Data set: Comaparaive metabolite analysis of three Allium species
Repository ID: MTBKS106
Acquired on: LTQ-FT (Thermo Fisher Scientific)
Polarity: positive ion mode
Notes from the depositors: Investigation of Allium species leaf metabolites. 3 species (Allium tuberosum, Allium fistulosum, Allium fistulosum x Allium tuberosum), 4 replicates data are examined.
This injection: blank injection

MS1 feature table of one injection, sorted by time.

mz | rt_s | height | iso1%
537.142 | 2941 | 6.1e4 | -
381.036 | 2945 | 5.3e4 | -
235.181 | 2947 | 7.5e5 | -
609.292 | 2953 | 1.4e5 | -
235.181 | 2958 | 8.3e5 | -
376.033 | 2962 | 9.4e4 | -
463.125 | 2962 | 8.7e4 | -
380.033 | 2964 | 2.6e5 | -
236.184 | 2968 | 1.2e5 | -
465.128 | 2975 | 1.3e5 | -
235.181 | 2979 | 9.5e5 | 14
376.038 | 2979 | 8.9e5 | -
380.033 | 2979 | 3.1e5 | -
379.039 | 2979 | 1.4e5 | -
537.143 | 2988 | 5.9e4 | -
403.233 | 2990 | 7.4e4 | -
667.179 | 2992 | 1.3e5 | -
376.039 | 2996 | 8.8e5 | -
611.170 | 2996 | 1.3e5 | -
463.126 | 2996 | 7.8e4 | -
380.033 | 2997 | 2.8e5 | -
1139.660 | 3003 | 9.2e4 | -
593.160 | 3007 | 7.3e4 | -
376.044 | 3007 | 6.0e4 | -
235.181 | 3010 | 9.0e5 | -
376.032 | 3010 | 6.1e4 | -
236.184 | 3022 | 1.2e5 | -
376.043 | 3024 | 6.3e4 | -
376.039 | 3026 | 9.4e5 | -
668.178 | 3031 | 5.5e4 | -
463.126 | 3033 | 6.9e4 | 37
236.184 | 3035 | 1.3e5 | -
612.169 | 3043 | 6.7e4 | -
609.293 | 3047 | 1.6e5 | 33
379.039 | 3047 | 1.4e5 | -
235.181 | 3048 | 9.7e5 | -
685.189 | 3050 | 5.9e4 | -
554.169 | 3056 | 5.4e4 | -
379.039 | 3058 | 1.4e5 | -
519.140 | 3060 | 1.3e5 | 12
235.181 | 3062 | 9.0e5 | 16
555.177 | 3062 | 1.1e5 | -
741.198 | 3066 | 7.0e4 | -
380.033 | 3068 | 3.1e5 | -
235.181 | 3073 | 9.7e5 | 14
380.033 | 3073 | 3.0e5 | -
378.040 | 3075 | 6.5e4 | -
235.181 | 3077 | 9.1e5 | 15
776.237 | 3079 | 1.3e5 | 61
703.216 | 3079 | 1.2e5 | -
308.001 | 3081 | 5.5e4 | -
235.181 | 3083 | 9.4e5 | -
235.181 | 3087 | 1.0e6 | 16
376.039 | 3087 | 9.2e5 | -
378.035 | 3087 | 7.8e5 | 17
376.044 | 3091 | 6.7e4 | -
235.181 | 3092 | 9.1e5 | 17
609.294 | 3094 | 1.8e5 | -
1253.541 | 3094 | 5.7e4 | -
554.177 | 3100 | 3.0e5 | -
235.181 | 3102 | 1.0e6 | -
556.174 | 3102 | 9.1e4 | -
889.239 | 3102 | 6.6e4 | -
379.039 | 3106 | 1.4e5 | -
380.033 | 3108 | 2.8e5 | -
815.218 | 3108 | 8.2e4 | -
376.035 | 3110 | 1.1e5 | -
379.039 | 3115 | 1.3e5 | -
235.181 | 3117 | 9.9e5 | 14
378.029 | 3117 | 5.7e4 | -
376.039 | 3123 | 8.9e5 | -
378.040 | 3123 | 5.6e4 | -
1123.720 | 3123 | 5.3e4 | -
235.181 | 3125 | 9.2e5 | -
235.181 | 3133 | 1.0e6 | 14
379.039 | 3133 | 1.3e5 | -
308.001 | 3133 | 6.0e4 | -
378.029 | 3133 | 5.3e4 | -
235.181 | 3146 | 1.0e6 | 13
235.181 | 3154 | 9.6e5 | 14
376.039 | 3154 | 8.7e5 | -
1272.742 | 3162 | 1.0e5 | -
376.039 | 3164 | 8.7e5 | -
236.184 | 3164 | 1.5e5 | -
568.194 | 3171 | 8.3e4 | -
790.252 | 3171 | 7.7e4 | -
380.033 | 3173 | 2.5e5 | -
1271.739 | 3173 | 1.3e5 | -
235.181 | 3175 | 9.3e5 | -
378.036 | 3185 | 6.5e5 | -
236.184 | 3187 | 1.3e5 | -
376.045 | 3191 | 6.5e4 | -
1123.647 | 3199 | 1.3e5 | 69
235.182 | 3199 | 1.1e5 | -
235.181 | 3201 | 9.6e5 | -
376.039 | 3203 | 8.2e5 | -
379.040 | 3207 | 1.2e5 | -
380.033 | 3218 | 2.7e5 | -
1125.692 | 3220 | 1.7e5 | -
235.181 | 3222 | 8.9e5 | -
